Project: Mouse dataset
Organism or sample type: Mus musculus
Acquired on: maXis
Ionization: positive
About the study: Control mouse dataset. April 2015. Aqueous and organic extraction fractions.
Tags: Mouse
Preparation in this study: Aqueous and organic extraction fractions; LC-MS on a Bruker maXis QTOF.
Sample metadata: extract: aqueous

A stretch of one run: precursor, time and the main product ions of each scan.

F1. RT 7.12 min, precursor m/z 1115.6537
120.080 319
129.102 186
133.062 251
136.076 250
159.078 267
199.105 204
227.102 197
229.082 413
242.147 214
244.092 999
246.108 288
263.089 205
340.144 181
357.138 449
357.179 258
374.176 218
470.225 289
683.260 183

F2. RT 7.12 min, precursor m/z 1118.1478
120.080 775
133.059 256
136.076 301
183.112 309
187.071 335
226.082 323
227.103 294
229.084 302
229.116 432
244.093 999
245.088 283
246.107 697
319.200 273
343.161 353
357.140 769
357.170 413
450.240 269
470.221 518

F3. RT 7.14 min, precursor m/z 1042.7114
120.083 406
129.103 223
133.059 276
136.076 242
159.078 268
203.102 249
216.097 293
226.080 226
227.104 271
229.114 225
244.092 999
245.096 367
246.107 299
250.122 286
293.114 488
343.156 273
357.141 493
358.151 459

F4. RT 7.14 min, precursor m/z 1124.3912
120.081 637
129.101 287
133.063 283
171.116 279
199.108 389
226.080 354
227.063 360
229.080 298
235.105 269
244.090 910
246.107 623
330.166 267
343.159 318
357.142 999
359.176 298
360.157 403
387.177 304
470.222 515

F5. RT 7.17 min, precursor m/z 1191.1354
102.054 191
104.054 277
120.080 386
129.101 253
136.073 366
191.098 406
197.127 211
229.084 334
242.144 187
244.091 999
246.110 369
250.121 182
263.089 219
357.139 563
358.177 186
453.191 182
470.225 306
471.213 195

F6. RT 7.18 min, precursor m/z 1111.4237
101.073 285
120.080 620
129.101 387
136.077 609
159.075 304
187.069 429
191.101 308
228.132 339
233.096 454
244.092 999
278.115 308
326.134 293
330.146 344
357.137 951
470.233 333
488.194 335
581.249 329
1086.112 287

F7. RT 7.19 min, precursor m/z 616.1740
142.085 57
220.872 63
319.161 63
355.365 69
403.909 66
409.407 60
489.211 57
493.018 73
493.942 71
515.966 58
543.215 57
555.162 73
557.162 247
557.243 59
558.164 236
559.169 58
614.178 215
616.177 999

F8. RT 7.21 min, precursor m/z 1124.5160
120.083 421
129.101 433
133.059 248
187.066 288
199.104 292
216.093 262
226.083 242
227.104 292
228.096 240
228.130 379
229.081 576
244.092 999
246.110 298
357.140 370
375.216 244
470.222 290
517.291 234
1052.847 258

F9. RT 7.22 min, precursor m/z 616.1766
194.102 35
299.130 40
336.832 42
360.417 35
405.875 41
426.873 39
431.226 36
449.214 34
471.356 35
473.307 35
488.437 36
498.149 57
557.163 442
558.162 122
559.166 47
575.263 37
614.179 89
616.176 999

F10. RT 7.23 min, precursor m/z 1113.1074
120.080 528
133.060 337
136.073 403
183.148 280
191.100 276
199.108 438
214.153 388
226.079 272
228.133 430
231.095 353
241.084 386
244.091 727
246.105 574
329.142 350
357.140 999
357.176 300
470.214 473
553.257 291

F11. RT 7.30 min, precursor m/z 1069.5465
120.082 313
127.038 418
136.078 360
145.047 444
163.059 323
187.147 310
190.174 373
200.140 247
268.177 242
365.327 342
423.359 999
424.367 528
441.383 216
473.195 258
599.396 231
664.326 247
742.424 218
743.417 223

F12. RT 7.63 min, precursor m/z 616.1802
212.009 202
249.912 224
267.113 209
293.979 247
302.911 212
334.007 237
337.193 206
452.397 231
453.769 218
463.551 212
467.217 209
469.904 221
470.039 247
478.513 237
485.859 206
499.878 221
557.162 999
584.359 215

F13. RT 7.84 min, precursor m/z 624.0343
331.952 27
393.968 47
455.984 36
475.993 23
477.991 45
540.006 161
541.012 30
558.015 31
622.028 999
624.035 31

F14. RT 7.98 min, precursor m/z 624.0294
373.967 26
393.974 23
413.976 23
415.969 24
475.995 34
477.992 43
540.004 165
558.011 46
622.029 999
624.036 28

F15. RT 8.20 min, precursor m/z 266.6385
104.107 284
112.990 484
118.921 549
125.001 409
130.112 195
131.003 515
136.929 999
149.946 208
154.941 398
158.975 187
162.942 716
163.020 364
172.949 323
184.074 989
184.940 284
192.961 382
198.970 450
221.011 193

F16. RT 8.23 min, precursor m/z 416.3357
91.054 103
103.038 125
107.083 141
144.098 129
145.047 101
153.131 95
187.139 96
213.187 105
215.980 118
271.039 114
296.917 93
303.958 101
318.912 102
340.242 121
358.885 93
382.163 99
414.374 154
416.336 999

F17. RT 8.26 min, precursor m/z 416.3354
109.104 98
117.995 95
144.098 160
145.046 197
160.941 95
177.013 104
193.992 124
211.954 98
252.948 103
269.182 97
276.920 135
283.201 118
289.983 114
298.050 121
315.085 100
344.197 106
393.016 103
416.337 999

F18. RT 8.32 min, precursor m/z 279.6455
104.106 565
112.990 237
118.919 249
124.999 746
136.930 736
139.004 162
154.943 291
162.947 214
180.957 503
181.023 288
184.073 999
192.955 225
198.968 178
210.076 191
222.021 157
232.100 119
238.938 121
240.101 380

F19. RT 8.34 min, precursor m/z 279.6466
104.107 340
110.976 179
112.991 247
118.920 398
124.998 999
130.998 139
135.921 138
136.931 356
139.030 148
154.941 172
162.946 232
166.064 385
180.957 484
181.027 206
184.073 914
185.074 144
240.027 161
240.099 636

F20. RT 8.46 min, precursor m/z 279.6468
104.107 385
112.991 393
118.920 250
124.999 294
135.922 125
136.931 560
139.030 118
154.942 196
162.947 632
166.061 203
180.957 316
181.025 91
184.072 999
185.077 92
192.957 277
198.967 128
199.975 93
210.968 167

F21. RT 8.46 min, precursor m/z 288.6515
95.084 207
118.920 273
124.999 606
136.930 506
140.988 332
154.940 443
172.954 222
184.072 999
185.075 246
192.957 312
196.928 310
216.939 290
226.944 262
237.993 408
240.098 238
256.006 284
258.000 297
270.007 275

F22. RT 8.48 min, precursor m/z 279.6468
104.107 363
112.991 545
118.920 256
124.999 291
130.024 127
131.001 99
136.931 598
154.942 202
162.946 628
163.013 86
166.062 189
180.956 345
184.073 999
185.078 102
192.958 132
198.967 245
210.966 228
258.040 88

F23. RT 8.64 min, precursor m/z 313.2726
104.107 397
112.991 179
124.999 349
131.003 155
136.930 606
149.055 107
154.938 165
162.949 223
180.956 213
184.073 999
192.957 250
237.993 130
240.092 124
241.097 124
258.037 131
268.301 130
295.195 166
296.200 111

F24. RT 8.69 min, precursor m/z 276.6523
102.088 108
104.107 365
112.991 397
118.919 213
131.001 130
136.931 364
144.940 100
154.941 119
162.946 999
180.959 212
184.073 837
192.957 166
195.947 112
198.964 165
210.968 198
222.015 133
226.013 127
228.972 129

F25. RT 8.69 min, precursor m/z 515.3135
104.107 468
146.982 138
162.947 43
180.956 23
184.073 67
240.099 47
313.274 239
314.275 38
415.220 27
449.196 24
459.248 999
460.251 77
478.258 26
478.328 127
479.332 45
485.776 33
486.276 31
515.313 61

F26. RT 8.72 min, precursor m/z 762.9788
104.106 999
146.981 54
184.073 225
313.272 98
449.189 71
459.249 431
460.250 101
478.326 171
479.331 72
485.779 149
496.342 162
510.354 95
515.311 281
515.816 206
516.310 99
518.321 552
519.323 128
762.977 186

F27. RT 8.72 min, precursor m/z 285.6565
104.107 405
112.991 464
118.920 379
124.999 216
136.931 558
154.942 212
162.946 480
172.950 102
180.956 240
184.073 999
185.077 98
192.956 424
198.966 195
210.968 219
216.979 124
228.979 170
240.100 137
254.994 108

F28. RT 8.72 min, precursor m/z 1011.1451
104.108 238
459.248 385
460.253 80
496.337 39
510.355 28
518.321 999
519.323 173
520.328 39

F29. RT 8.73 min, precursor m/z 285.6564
104.107 697
112.991 677
118.920 339
125.001 420
130.027 111
136.931 697
154.942 433
158.043 102
162.946 561
163.017 192
166.063 129
180.957 381
184.073 999
192.957 317
198.968 216
208.004 140
210.967 276
226.017 113

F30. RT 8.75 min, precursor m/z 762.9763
104.107 999
146.981 103
184.073 429
313.270 91
459.245 637
460.255 103
476.773 87
485.770 93
486.278 89
486.779 113
496.332 162
515.314 208
515.813 164
518.320 470
519.328 103
534.300 93
643.386 83
762.977 90

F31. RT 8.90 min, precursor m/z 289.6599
104.107 348
112.991 242
118.919 251
125.001 363
136.931 555
154.940 288
162.947 476
166.058 195
180.958 225
184.074 999
186.073 201
188.922 216
196.929 234
199.936 236
210.967 246
237.990 307
240.100 618
256.024 249

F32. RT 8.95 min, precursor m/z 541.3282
104.107 370
105.109 30
146.982 191
180.962 29
184.072 107
240.096 29
339.289 242
441.236 41
457.202 36
476.217 26
485.262 999
486.265 126
504.340 88
505.344 26
511.788 45
512.288 25
522.358 29
541.331 48

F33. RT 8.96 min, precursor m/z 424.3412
96.088 79
104.106 93
109.067 72
119.087 99
133.098 94
144.104 164
184.072 81
257.996 80
276.076 70
281.150 108
290.088 69
313.205 80
317.175 147
321.190 71
335.186 88
339.222 74
353.208 78
424.342 999

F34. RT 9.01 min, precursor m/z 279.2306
104.107 285
110.975 155
112.990 452
118.920 360
124.999 342
130.999 228
135.924 191
136.931 731
139.035 172
154.941 446
162.947 497
163.957 157
166.061 311
180.955 539
184.072 999
192.957 492
198.965 198
210.968 239

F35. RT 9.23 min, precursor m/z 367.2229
108.086 874
115.054 740
134.100 963
141.071 589
147.120 999
155.105 642
172.075 624
188.107 633
214.920 865
214.941 616
235.072 606
246.997 642
290.968 669
292.987 678
298.088 616
327.227 839
349.212 678
359.972 598

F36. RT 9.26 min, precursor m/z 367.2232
122.105 583
145.063 557
153.086 583
157.102 575
161.971 619
162.914 566
182.937 654
184.075 566
192.954 769
203.045 557
239.011 592
239.135 707
257.079 628
266.922 849
315.216 645
316.001 575
323.259 999
349.209 813

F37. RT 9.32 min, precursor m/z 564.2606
136.933 380
184.070 240
192.957 215
210.966 392
344.100 304
346.088 190
459.219 628
459.721 400
460.217 179
468.224 412
468.725 368
469.224 220
477.227 999
478.232 396
495.245 604
496.240 166
534.252 338
564.268 216

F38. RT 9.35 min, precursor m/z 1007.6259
184.073 112
216.063 63
267.268 41
310.312 52
341.305 917
342.307 212
343.313 52
421.269 95
422.271 45
464.311 290
465.312 82
482.323 999
483.327 297
484.329 56
508.299 26
524.370 110
525.373 57
526.313 70

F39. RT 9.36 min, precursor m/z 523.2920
98.985 50
104.108 35
125.000 43
155.010 112
173.021 73
184.073 922
185.076 43
267.267 39
341.305 999
342.306 69
354.300 106
421.271 36
459.218 31
477.229 56
495.236 23

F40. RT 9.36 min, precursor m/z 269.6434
91.052 92
102.923 148
112.013 94
118.918 238
120.864 85
136.931 999
138.939 103
154.940 249
160.924 119
166.061 94
172.954 90
174.942 117
186.128 103
192.961 90
193.013 80
210.972 199
212.984 92
237.943 107

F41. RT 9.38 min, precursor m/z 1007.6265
104.106 72
155.009 41
184.073 192
216.063 74
310.309 67
341.304 698
342.308 253
421.271 113
422.271 31
464.312 295
465.312 82
482.323 999
483.326 303
484.326 61
524.368 620
525.375 218
526.310 55
526.373 30

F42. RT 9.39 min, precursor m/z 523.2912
104.107 138
125.000 47
155.010 20
184.074 999
185.076 48
258.110 24
341.304 178
506.359 42

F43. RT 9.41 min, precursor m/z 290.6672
112.990 784
117.975 435
118.922 593
124.998 508
136.931 847
154.941 587
162.947 999
166.062 395
170.912 457
175.919 531
180.910 531
184.076 886
185.944 418
188.926 666
193.930 412
213.947 711
226.933 559
228.948 542

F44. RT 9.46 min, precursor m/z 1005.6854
104.108 154
184.073 250
186.077 24
341.305 210
342.306 46
421.270 33
464.314 54
482.321 165
483.326 58
506.360 80
524.370 999
525.374 347
526.294 22
526.376 71

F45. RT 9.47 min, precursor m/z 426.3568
85.027 73
129.075 68
135.117 92
136.126 66
136.926 57
144.101 86
149.138 58
164.151 64
181.962 62
184.071 191
191.177 94
265.258 70
297.204 80
299.675 57
311.226 60
335.183 77
367.283 136
426.358 999

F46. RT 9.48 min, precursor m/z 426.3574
104.104 248
109.101 122
144.101 253
145.107 119
184.074 158
192.956 147
195.171 165
199.100 111
239.016 158
241.140 133
255.155 147
265.255 181
296.130 117
297.224 113
304.896 111
324.320 115
385.974 122
426.357 999

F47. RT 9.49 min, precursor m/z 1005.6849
104.107 189
129.105 30
184.072 210
341.302 173
342.306 57
421.270 35
464.315 49
465.318 43
482.324 231
483.326 32
506.361 46
507.362 31
524.370 999
525.374 238
525.452 37
526.292 32
526.378 82
546.354 55

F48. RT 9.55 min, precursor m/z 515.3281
104.109 234
136.929 333
184.074 685
192.956 192
216.986 201
228.969 171
258.104 184
341.303 203
360.248 208
445.238 726
459.238 177
463.243 999
477.225 391
481.262 199
492.793 156
494.336 156
495.239 216
506.360 281

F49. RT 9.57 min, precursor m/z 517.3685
104.108 81
154.937 62
184.070 117
195.969 49
203.019 47
210.977 72
228.980 75
313.265 80
342.300 66
385.289 55
459.216 68
459.250 58
477.225 69
478.236 48
481.259 95
485.805 49
489.766 49
517.369 999

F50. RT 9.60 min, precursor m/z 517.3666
104.107 64
107.081 66
192.956 124
228.983 67
246.990 63
255.197 65
324.140 63
341.242 93
341.299 79
370.105 76
428.767 71
459.234 166
463.244 86
465.279 67
477.225 110
495.238 92
506.361 106
517.368 999

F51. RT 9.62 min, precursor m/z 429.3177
105.121 70
154.938 90
184.072 86
242.976 58
276.966 73
293.025 62
295.120 64
297.141 58
297.997 61
310.664 78
323.227 139
323.653 57
339.222 136
343.372 60
357.233 72
359.235 59
367.195 65
429.318 999

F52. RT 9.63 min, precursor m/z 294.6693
104.108 187
112.992 138
118.922 404
125.000 146
136.930 999
154.942 426
163.017 136
172.953 152
180.954 123
181.963 123
182.007 99
184.072 114
185.081 152
192.957 129
210.972 121
211.975 107
228.975 129
246.992 161

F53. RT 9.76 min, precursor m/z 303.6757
63.957 72
112.988 163
118.920 255
136.930 999
139.032 85
154.941 588
162.952 158
163.024 75
167.024 80
172.950 150
182.010 75
184.071 77
190.965 103
192.957 273
201.061 74
210.969 242
228.979 128
279.116 81

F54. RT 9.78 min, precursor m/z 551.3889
104.107 243
125.002 63
166.060 53
184.072 999
185.077 79
195.005 68
207.997 57
337.200 65
367.317 51
368.322 48
443.282 63
444.265 54
461.264 110
462.270 97
463.251 56
477.235 76
534.391 78
551.385 78

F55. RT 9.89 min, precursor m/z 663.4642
104.107 152
129.104 114
207.014 111
337.266 139
381.020 94
399.056 99
402.019 105
406.935 123
420.099 117
438.514 103
457.754 108
474.438 95
505.219 126
546.076 103
546.439 95
559.992 126
622.026 143
663.462 999

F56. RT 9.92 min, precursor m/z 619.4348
184.074 90
267.933 73
289.941 94
331.954 117
333.943 70
351.962 80
371.969 70
391.974 85
393.974 178
413.977 165
415.975 106
455.983 167
457.978 131
475.996 219
477.988 372
540.006 999
558.016 271
619.439 566

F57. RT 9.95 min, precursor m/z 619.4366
208.955 105
290.939 118
331.959 163
333.946 117
351.962 224
353.960 114
393.968 410
413.975 273
415.976 148
455.989 295
475.995 376
477.988 372
493.994 104
540.006 999
540.087 135
541.000 146
558.022 302
619.437 686

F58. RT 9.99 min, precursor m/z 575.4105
104.104 104
184.072 110
217.079 64
248.931 66
291.141 69
339.661 61
350.120 65
350.791 61
390.310 76
472.731 75
474.095 68
487.984 65
489.163 63
489.278 66
497.549 72
557.384 76
569.251 71
575.410 999

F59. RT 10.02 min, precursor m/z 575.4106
131.006 108
142.087 110
172.959 99
184.071 453
250.053 108
276.817 102
281.141 100
401.014 112
409.337 113
433.084 196
485.251 158
487.707 105
491.587 105
503.033 107
506.349 162
549.817 108
573.029 150
575.412 999

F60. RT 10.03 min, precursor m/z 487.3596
194.010 99
200.016 91
210.959 98
215.203 97
220.018 94
242.948 102
248.978 94
313.273 115
317.120 106
332.034 94
357.036 94
358.357 95
367.308 97
401.684 103
429.298 103
445.270 97
447.290 192
487.357 999

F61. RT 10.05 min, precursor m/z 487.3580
147.110 83
148.999 107
195.004 81
260.078 77
260.955 82
269.136 76
276.099 84
303.930 81
313.273 112
324.964 82
329.847 83
330.954 84
339.111 84
354.345 89
376.078 89
437.685 81
448.236 77
487.359 999

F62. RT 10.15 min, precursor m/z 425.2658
111.119 130
137.002 152
138.008 128
161.141 134
163.020 124
165.019 128
184.997 134
189.156 173
213.010 134
239.108 138
280.065 140
313.205 165
321.226 208
348.075 157
363.213 206
371.945 155
393.221 126
425.265 999

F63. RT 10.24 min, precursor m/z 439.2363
104.099 94
105.068 77
121.102 79
127.016 74
178.023 74
195.082 77
207.201 77
319.193 854
320.205 100
337.204 999
338.211 219
339.219 120
355.214 135
367.215 128
377.071 95
386.212 78
402.115 89
403.821 84

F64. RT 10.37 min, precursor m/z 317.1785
105.070 56
110.975 104
119.083 69
131.086 53
133.030 64
146.995 63
153.019 47
167.038 68
169.098 50
183.115 63
189.045 78
209.084 49
227.096 59
245.101 82
261.115 54
279.122 71
315.117 49
317.178 999

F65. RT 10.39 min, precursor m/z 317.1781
95.084 90
97.967 152
103.059 58
110.974 130
147.043 74
159.093 57
171.035 73
207.069 121
209.080 64
227.094 82
239.092 62
245.105 82
256.018 62
259.112 71
279.223 62
297.131 65
300.295 56
317.179 999

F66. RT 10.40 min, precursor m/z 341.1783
119.079 138
123.117 147
139.008 208
141.069 136
165.020 143
165.060 131
173.136 154
184.044 131
205.054 122
233.080 125
301.197 197
306.151 158
317.178 855
318.178 180
319.207 132
321.181 134
335.187 444
341.177 999

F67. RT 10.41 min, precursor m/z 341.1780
110.976 170
111.980 135
115.007 200
145.034 187
153.022 194
161.015 135
174.031 112
203.063 139
223.062 196
241.075 127
249.138 179
269.136 144
301.137 116
317.178 919
318.177 179
321.171 139
335.190 396
341.177 999

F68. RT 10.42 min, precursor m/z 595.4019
301.203 24
317.178 999
318.183 181
319.182 26
335.188 356
336.190 97
337.191 29

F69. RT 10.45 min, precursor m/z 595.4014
116.923 22
158.810 20
257.210 23
273.256 21
301.200 71
302.201 21
317.178 999
318.183 213
319.181 62
325.193 24
325.214 22
335.189 522
336.193 158
337.194 48
341.177 33
342.215 26
353.207 34
504.345 21

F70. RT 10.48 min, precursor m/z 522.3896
104.105 167
106.048 125
111.120 111
155.011 242
184.072 949
185.152 109
225.023 116
260.046 164
317.181 113
341.185 138
341.305 999
343.951 109
348.363 292
354.302 359
375.053 113
383.354 150
399.235 114
444.813 109

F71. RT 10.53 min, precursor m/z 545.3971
176.986 65
207.999 70
277.715 60
289.695 57
302.201 67
317.179 103
335.193 107
336.198 79
341.299 82
346.051 55
403.209 77
461.251 65
462.651 61
487.274 82
501.318 87
509.298 60
542.019 58
545.399 999

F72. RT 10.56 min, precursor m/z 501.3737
133.100 63
237.077 69
243.004 65
246.935 68
257.015 91
317.184 65
318.105 70
331.197 97
335.186 67
345.226 65
347.218 67
354.210 74
377.117 68
382.124 68
452.713 73
472.194 73
488.155 67
501.373 999

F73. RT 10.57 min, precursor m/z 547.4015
184.075 30
277.198 23
293.178 652
294.182 129
295.207 35
311.189 999
311.251 28
312.192 261
313.193 26
317.181 23
329.199 364
330.206 56
341.307 52
342.298 24
461.267 34
487.267 22
545.396 107
547.403 37

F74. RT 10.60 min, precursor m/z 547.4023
293.178 564
294.179 81
295.175 32
311.189 999
312.191 174
329.199 365
330.203 65
461.258 22
545.402 35
